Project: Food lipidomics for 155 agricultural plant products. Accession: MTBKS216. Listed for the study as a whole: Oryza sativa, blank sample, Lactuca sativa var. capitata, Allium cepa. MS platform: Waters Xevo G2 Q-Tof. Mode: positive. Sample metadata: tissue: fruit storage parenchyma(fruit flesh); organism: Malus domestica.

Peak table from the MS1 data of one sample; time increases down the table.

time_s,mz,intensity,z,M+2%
483,1130.320,5.3e2,-,-
483,710.470,3.8e2,-,-
484,129.099,3.1e2,-,-
484,1012.830,4.4e2,-,-
484,682.647,3.7e2,-,-
484,832.736,3.5e2,-,-
484,1131.305,2.7e2,-,-
484,183.146,5.6e2,-,-
484,1128.304,5.2e2,-,-
484,219.174,4.1e2,-,-
484,700.662,3.3e2,-,-
484,964.824,2.9e2,-,-
485,784.727,4.9e2,-,-
485,142.123,2.9e2,-,-
485,409.381,2.8e2,-,-
485,700.624,2.7e2,-,-
485,898.763,6.6e2,-,-
485,783.725,5.3e2,-,-
485,125.108,4.4e2,-,-
485,862.748,4.4e2,1,-
485,1129.321,4.4e2,-,-
485,965.789,4.1e2,-,-
485,809.748,3.3e2,-,-
485,209.082,3.3e2,-,-
485,167.037,2.8e2,-,-
485,699.652,2.6e2,-,-
485,171.127,2.2e2,-,-
485,450.355,2.1e2,-,-
485,206.160,5.5e2,-,-
485,925.776,2.2e2,-,-
485,820.721,4.5e2,-,-
485,207.160,2.4e2,-,-
485,1129.355,2.3e2,-,-
485,810.732,2.1e2,-,-
486,825.768,4.1e2,-,-
486,284.226,3.3e2,-,-
486,659.626,2.9e2,-,-
486,849.771,2.4e2,-,-
486,171.135,2.3e2,-,-
486,427.376,3.3e2,-,-
